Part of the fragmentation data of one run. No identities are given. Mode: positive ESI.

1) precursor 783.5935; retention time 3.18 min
393.307 100
413.276 53
394.309 17
414.280 13
301.148 4
395.314 4
415.281 3
184.078 3
394.366 3
255.238 2
175.135 2

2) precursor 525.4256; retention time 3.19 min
525.425 100
507.415 94
508.417 37
271.129 22
509.402 17
510.403 13
439.318 13
523.361 5
440.320 5
137.008 4
272.134 4
121.014 4
511.399 4
153.003 4
441.327 4
273.125 3
523.325 3
311.170 3
507.247 2
155.020 2
172.016 2
412.144 2

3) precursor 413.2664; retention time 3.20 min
301.135 100
329.173 71
171.004 69
139.957 59
259.854 56
396.423 53
338.854 50
300.985 47
308.819 44
336.799 44
128.139 44
196.974 44
210.059 43
358.224 43
97.076 43
301.834 43
312.895 43
411.327 43
176.961 41
238.967 41
95.088 41
218.865 41

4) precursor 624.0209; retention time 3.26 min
622.018 100
539.995 14
477.981 5
558.005 5
475.985 4
331.947 4
455.976 3
393.963 3
413.967 3
624.021 3
415.963 2
540.997 2

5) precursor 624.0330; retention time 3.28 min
622.029 100
540.005 12
477.989 5
558.016 4
475.992 4
393.970 4
455.987 3
624.034 3
413.976 2

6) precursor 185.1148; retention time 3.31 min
97.968 100
98.961 62
116.971 59
126.967 55
118.966 34
113.964 28
128.963 26
117.977 18
100.932 17
118.940 17
100.955 16
99.969 15
141.958 15
101.966 14
136.953 12
183.094 11
168.079 8
100.980 8
133.064 8
147.114 8
96.938 8
127.973 8

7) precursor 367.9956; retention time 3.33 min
324.324 100
174.994 91
198.996 75
301.143 67
330.996 64
233.216 61
101.058 60
151.934 59
147.119 58
243.921 58
153.061 58
161.131 58
327.162 58
298.143 57
184.018 56
145.097 55
344.985 55
221.986 54
299.114 54
92.901 53
111.041 53
319.792 53

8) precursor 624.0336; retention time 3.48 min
622.029 100
540.006 11
477.989 4
558.017 4
475.991 3
393.969 3
455.985 3
415.972 3
413.975 3
541.006 2
331.952 2

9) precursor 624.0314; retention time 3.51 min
622.029 100
540.005 15
477.989 5
558.015 5
393.970 4
475.992 3
455.987 3
624.033 3
413.976 3
331.953 2

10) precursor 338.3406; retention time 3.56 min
100.073 100
135.118 81
121.103 80
149.133 80
257.759 77
97.102 73
296.326 73
226.216 71
128.107 69
135.931 65
249.883 56
105.080 54
156.137 54
321.312 54
163.145 53
261.259 53
171.154 52
149.003 51
149.072 51
143.137 50
164.073 50
302.082 50

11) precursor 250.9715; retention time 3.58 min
115.960 100
113.962 26
117.961 24
134.971 24
133.973 21
229.907 17
184.960 16
62.932 15
230.996 15
192.897 15
232.206 15
138.987 15
192.097 14
205.155 14
150.921 14
97.990 14
146.919 14
186.097 14
97.965 13
162.123 13
228.910 13
244.887 13

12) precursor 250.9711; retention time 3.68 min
115.959 100
133.969 17
137.962 14
171.946 12
230.990 10
160.996 10
190.105 9
204.942 9
212.158 9
227.961 9
114.962 9
122.101 9
97.991 9
131.977 8
177.940 8
117.954 8
128.065 8
132.922 8
192.949 8
176.928 8
231.896 8
207.886 8

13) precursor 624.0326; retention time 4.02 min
622.029 100
540.006 14
477.989 5
558.014 4
475.992 3
393.970 3
455.985 3
413.976 2
331.954 2

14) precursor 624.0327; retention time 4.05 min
622.029 100
540.004 14
477.987 5
558.015 4
393.969 4
475.991 3
455.986 3
413.976 3
624.032 3
331.953 2
415.971 2
351.959 2

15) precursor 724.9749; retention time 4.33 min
701.953 100
703.961 41
683.944 24
711.955 20
582.009 20
684.959 14
702.953 13
356.884 12
584.931 12
622.039 12
568.345 11
724.980 11
499.126 10
545.817 10
242.928 10
645.981 10
377.018 10
539.681 10
247.050 9
399.883 9
607.793 9
707.981 9

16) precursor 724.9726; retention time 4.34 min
701.956 100
703.959 70
152.056 26
711.955 25
622.030 23
713.947 22
602.032 19
663.941 16
622.113 16
400.245 15
513.469 15
681.951 15
683.945 15
364.806 14
537.914 13
551.418 13
598.854 13
637.946 13
563.436 13
327.109 13
579.564 13
610.963 13

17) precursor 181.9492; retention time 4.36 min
97.968 100
141.957 30
113.962 23
118.941 18
101.949 17
100.932 15
159.968 13
101.895 11
126.050 11
140.960 11
66.964 10
163.958 10
141.929 10
128.940 10
155.104 10
117.948 10
133.920 10
91.055 9
114.963 9
149.990 9
117.980 9
95.976 9

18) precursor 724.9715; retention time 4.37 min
701.956 100
703.957 43
711.951 28
702.959 25
582.015 23
622.032 22
683.949 15
704.977 15
681.943 14
705.967 14
382.091 12
512.924 12
491.759 11
623.029 11
609.657 11
702.058 10
540.997 10
562.017 10
684.975 10
382.907 10
541.705 10
370.014 9

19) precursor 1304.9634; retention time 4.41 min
701.959 100
703.960 55
702.956 16
1304.956 13
711.955 11
683.947 10
622.024 9
713.948 8
704.961 8
685.944 8
705.983 7
623.034 7
877.883 7
226.995 7
589.796 6
306.033 6
436.710 6
681.952 6
228.838 6
166.075 6
684.958 5
698.167 5

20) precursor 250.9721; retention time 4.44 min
115.960 100
133.971 48
185.926 15
114.963 14
113.964 12
152.952 11
115.923 10
115.984 10
117.963 10
202.027 10
103.040 10
116.964 10
193.911 9
229.005 9
135.113 9
229.994 9
203.938 9
62.961 9
126.891 9
138.963 9
176.913 8
170.956 8

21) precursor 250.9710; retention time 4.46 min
115.959 100
133.968 18
152.949 12
113.965 10
116.961 10
151.978 9
119.014 8
228.925 8
209.952 7
135.895 7
95.084 7
169.994 7
140.071 6
146.994 6
111.042 6
208.204 6
97.993 6
131.974 6
170.891 6
207.121 6
76.032 6
111.972 6

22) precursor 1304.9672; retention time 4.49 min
701.956 100
703.956 55
683.945 23
711.952 15
702.967 13
1304.974 12
622.024 12
704.961 11
713.958 6
684.193 5
681.949 5
989.944 4
1045.129 4
428.923 4
747.404 4
1033.779 4
1189.192 4
1145.828 4
701.854 4
672.436 4
685.935 4
575.822 4

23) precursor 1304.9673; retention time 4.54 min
701.958 100
703.958 41
702.958 18
683.957 13
711.951 13
1304.964 12
713.947 7
685.954 7
704.048 6
622.025 5
702.058 4
704.958 4
1262.475 4
602.018 4
681.956 4
705.976 3
682.426 3
712.959 3
686.058 3
621.205 3
965.543 3
320.908 3

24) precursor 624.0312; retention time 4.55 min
622.029 100
540.004 11
477.987 5
558.014 4
393.969 3
475.991 3
455.986 3
624.031 2
413.974 2

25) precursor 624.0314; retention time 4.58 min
622.029 100
540.004 11
477.988 5
558.015 4
393.969 3
475.991 3
455.986 3
624.032 2
413.977 2

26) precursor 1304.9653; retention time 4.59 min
701.959 100
703.958 52
711.950 27
702.961 21
704.954 12
683.944 12
713.949 11
685.963 9
1304.964 8
622.020 6
712.952 5
678.155 4
681.955 4
624.020 4
684.992 3
560.987 3
675.899 3
605.164 3
822.054 3
714.954 3
53.959 3
685.233 3

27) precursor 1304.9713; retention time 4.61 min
701.958 100
703.957 52
711.954 19
683.948 18
702.968 14
713.955 11
622.027 9
1304.977 9
685.938 7
681.962 5
712.953 5
582.015 4
684.960 4
714.950 4
705.963 4
686.953 4
704.959 4
136.990 4
927.761 4
938.521 4
603.019 3
491.899 3

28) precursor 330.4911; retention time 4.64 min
208.882 100
190.874 59
172.861 53
264.870 39
226.890 32
282.887 29
200.869 23
246.862 22
178.945 18
189.874 17
201.864 17
212.949 16
114.948 13
202.873 13
204.882 12
87.865 12
185.986 12
264.911 12
214.898 11
198.936 11
209.884 11
124.083 11

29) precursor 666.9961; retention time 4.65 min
622.026 100
623.026 20
540.004 11
477.984 5
624.026 4
388.826 3
541.008 3
413.994 3
627.652 3
504.660 3
441.993 3
161.013 3
558.010 3
351.952 3
480.887 3
491.256 3
340.865 2
493.170 2
513.275 2
536.839 2
337.102 2
431.967 2

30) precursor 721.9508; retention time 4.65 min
701.960 100
711.953 20
622.021 18
702.953 17
683.965 13
135.114 11
703.956 11
471.790 10
712.977 10
539.708 10
544.512 10
192.949 9
615.945 9
547.061 9
582.032 9
539.997 8
680.003 8
586.990 8
588.706 8
695.962 8
317.902 8
530.352 8

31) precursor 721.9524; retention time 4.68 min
701.958 100
711.952 36
681.951 20
702.977 17
539.865 16
644.950 15
602.021 15
569.600 14
460.537 14
136.061 14
683.942 13
214.914 13
169.111 13
361.737 13
665.655 12
539.999 12
592.203 12
534.898 12
557.680 12
702.101 12
330.063 11
537.185 11

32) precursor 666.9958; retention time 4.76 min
622.027 100
623.026 21
540.004 11
558.014 6
477.989 5
602.013 4
398.953 3
373.970 3
485.843 3
329.168 3
417.429 3
624.038 3
443.967 3
587.171 3
612.836 3
309.936 3
415.967 3
497.173 3
281.131 3
333.958 3
395.961 3
652.905 3

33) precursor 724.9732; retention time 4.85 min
701.956 100
703.954 40
702.965 19
582.013 18
711.957 13
713.951 13
683.951 12
681.943 11
602.016 10
638.947 8
685.938 8
696.392 8
724.981 7
663.945 7
684.957 7
704.965 7
696.624 6
702.369 6
639.943 6
712.948 6
640.078 6
622.027 6

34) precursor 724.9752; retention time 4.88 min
701.960 100
703.955 47
711.953 31
702.961 29
582.013 17
683.944 17
681.953 15
602.018 12
663.939 11
685.960 11
583.018 10
277.765 9
622.031 9
713.959 9
552.898 9
343.796 8
194.942 8
290.998 8
637.941 8
704.964 8
192.949 8
442.930 8

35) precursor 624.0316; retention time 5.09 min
622.029 100
540.004 12
477.987 5
558.015 4
393.969 3
455.986 3
624.031 3
475.993 3
415.971 2

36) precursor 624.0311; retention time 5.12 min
622.029 100
540.004 11
477.988 4
558.014 3
393.969 3
475.991 3
455.985 2
624.032 2

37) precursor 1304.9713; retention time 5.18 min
701.960 100
703.955 44
702.956 20
1304.980 19
711.954 13
704.956 13
713.955 9
683.949 9
685.943 9
684.068 9
714.974 7
622.027 7
1024.590 6
806.580 6
864.395 5
717.783 5
257.076 5
808.948 5
824.809 5
604.846 5
701.059 5
705.990 5

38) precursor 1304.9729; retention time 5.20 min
701.959 100
703.957 52
683.950 30
711.956 18
1304.956 15
712.954 15
685.933 13
702.960 10
622.027 9
684.935 8
713.953 7
681.952 6
564.309 6
780.954 6
613.397 6
742.728 6
484.801 5
848.949 5
582.017 5
687.087 5
619.883 5
792.148 5

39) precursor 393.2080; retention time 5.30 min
393.209 100
329.174 42
327.162 21
311.164 21
271.933 17
347.177 13
307.137 13
81.001 12
179.052 12
254.020 12
227.073 10
149.939 10
98.063 9
186.964 9
180.219 9
284.776 9
233.070 9
257.944 9
308.144 9
169.134 9
286.978 9
151.016 9

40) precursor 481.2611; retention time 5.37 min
481.259 100
111.059 13
257.009 12
434.760 12
248.863 12
170.918 12
187.153 12
164.932 11
352.128 11
393.970 11
234.876 11
287.860 11
296.929 11
297.196 11
347.740 11
378.695 10
356.145 10
466.383 10
192.956 10
202.107 10
333.169 9
478.337 9

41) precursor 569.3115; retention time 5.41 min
569.310 100
355.009 13
230.054 13
401.040 12
168.984 12
355.095 12
304.918 11
327.307 11
379.329 10
350.902 10
485.117 10
173.958 10
464.124 10
564.286 10
214.169 9
164.062 9
341.812 9
462.947 9
392.665 9
520.941 9
342.390 9
255.905 9

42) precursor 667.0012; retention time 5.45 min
622.027 100
623.029 30
540.004 18
478.996 7
622.110 6
588.571 6
558.020 6
596.230 5
496.009 5
206.013 4
620.379 4
621.498 4
519.989 4
635.260 4
194.928 4
452.080 4
529.172 4
545.794 4
605.669 4
341.240 4
516.857 4
552.211 4

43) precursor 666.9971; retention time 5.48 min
622.025 100
623.033 17
540.005 12
624.054 7
602.012 6
413.981 6
388.168 5
477.989 5
405.911 5
202.010 5
357.016 5
391.988 4
147.102 4
250.975 4
301.143 4
240.204 4
310.984 4
435.187 4
558.022 4
292.948 4
456.015 4
523.294 4

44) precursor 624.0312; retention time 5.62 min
622.029 100
540.005 12
477.989 5
558.014 4
393.969 3
455.986 3
475.993 3
624.032 3
413.976 2

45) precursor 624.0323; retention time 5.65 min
622.029 100
540.005 13
477.988 6
558.015 4
393.970 4
475.992 4
455.986 3
624.031 2
413.976 2
541.007 2
415.971 2
331.953 2

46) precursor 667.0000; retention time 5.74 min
622.026 100
623.035 20
540.006 20
457.974 13
477.986 12
483.018 11
331.959 11
584.014 11
384.816 11
433.853 10
602.013 10
435.984 10
657.165 10
266.130 10
572.204 10
166.085 10
624.032 10
408.459 9
502.591 9
571.287 9
212.098 9
591.691 9

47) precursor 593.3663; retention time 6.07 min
425.178 100
426.183 17
401.761 15
149.037 14
320.948 14
460.180 14
269.102 14
324.870 13
418.938 13
358.396 13
116.056 12
340.095 12
269.901 12
341.023 12
307.949 12
529.145 12
167.034 12
306.204 12
319.155 12
243.118 12
170.090 12
207.153 12

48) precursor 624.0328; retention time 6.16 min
622.029 100
540.005 13
477.988 5
558.015 4
475.992 4
393.970 3
455.986 3
413.976 3
624.034 2

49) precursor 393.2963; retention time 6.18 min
157.016 100
393.298 62
249.069 54
279.225 46
391.312 43
271.140 42
344.128 41
130.922 40
145.012 40
231.174 40
327.164 40
162.992 40
134.997 38
329.184 38
164.999 37
295.042 37
325.161 37
173.055 37
219.173 37
312.230 37
113.020 36
151.934 36

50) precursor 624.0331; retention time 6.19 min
622.029 100
540.005 11
477.987 4
558.014 4
393.970 3
475.993 3
624.029 2
455.987 2
415.971 2

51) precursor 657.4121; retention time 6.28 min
657.417 100
558.287 14
74.049 13
333.776 13
227.130 13
226.873 13
515.629 13
277.071 12
339.304 12
447.342 12
408.190 12
230.115 11
249.142 11
558.728 11
589.850 11
245.183 11
525.192 11
430.770 11
478.968 11
172.006 11
261.095 11
357.426 11

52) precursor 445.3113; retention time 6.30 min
445.313 100
277.110 8
331.271 8
367.112 7
183.186 7
324.323 6
297.981 6
250.821 6
294.045 6
345.191 6
243.121 6
230.984 6
343.826 6
226.846 6
265.854 6
330.974 6
139.989 6
186.909 6
242.932 6
342.239 6
346.885 6
161.079 6

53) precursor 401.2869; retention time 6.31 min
401.286 100
283.262 47
115.961 33
373.961 17
116.972 17
131.975 16
284.268 16
117.960 15
290.925 15
348.007 14
311.292 13
159.969 12
327.165 12
375.954 12
296.932 11
119.953 11
397.955 11
327.992 10
289.944 9
98.961 9
247.931 9
254.927 9

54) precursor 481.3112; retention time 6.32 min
481.310 100
251.192 9
367.047 9
385.214 9
437.879 8
436.192 8
109.101 8
392.764 7
258.938 7
400.929 7
308.183 7
291.053 7
473.269 7
414.406 7
98.963 7
208.013 7
246.140 7
298.290 7
262.849 7
329.963 7
416.740 7
169.997 6

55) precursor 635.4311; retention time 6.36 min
635.432 100
633.368 15
633.401 14
144.079 12
334.899 12
457.217 11
574.356 11
412.212 10
577.605 10
110.060 10
209.011 10
404.240 10
232.958 10
463.230 9
475.078 9
307.998 9
580.666 9
117.088 9
149.091 9
155.040 9
181.061 9
410.208 9

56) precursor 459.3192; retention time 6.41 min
459.319 100
293.095 24
185.108 17
210.854 14
357.198 13
456.440 13
133.098 13
266.248 13
291.082 13
195.119 13
205.001 12
337.166 12
365.172 12
457.224 12
343.897 12
240.015 11
139.048 11
170.912 11
217.917 11
321.229 11
210.219 11
265.198 11

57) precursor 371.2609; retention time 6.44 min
371.258 100
324.310 55
111.040 19
369.374 18
369.279 18
369.211 17
268.247 16
325.314 15
101.054 15
197.066 15
185.088 14
98.949 14
187.135 14
174.001 14
133.077 14
249.063 14
53.923 13
129.046 13
161.040 13
245.089 13
121.966 13
192.974 12

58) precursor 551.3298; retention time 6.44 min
551.330 100
156.977 5
287.138 5
450.098 4
465.222 4
532.626 4
495.395 4
162.087 4
188.945 4
425.205 4
254.910 4
223.136 3
250.146 3
139.140 3
431.974 3
108.081 3
184.063 3
337.174 3
302.125 3
330.270 3
174.875 3
312.336 3

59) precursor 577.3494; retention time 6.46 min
301.127 100
577.350 84
409.169 48
302.131 17
410.169 15
411.168 4
297.228 4
575.367 4
139.110 3
161.038 3
301.197 3
327.146 3
149.107 3
493.690 3
310.075 3
357.224 3
238.203 3
137.945 3
260.918 2
372.064 2
251.233 2
408.431 2

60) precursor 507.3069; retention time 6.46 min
507.307 100
505.310 10
371.144 10
505.226 10
233.884 9
140.089 9
156.077 8
337.116 8
149.017 8
232.058 8
376.745 8
175.979 8
443.131 7
239.240 7
297.013 7
213.179 7
185.002 7
144.072 7
502.893 7
133.095 7
460.144 7
177.099 6

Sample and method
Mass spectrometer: maXis
Method: aqueous extract, maXis
Run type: blank
Dataset: Human dataset
Keywords: Human, Gastrointestinal tract
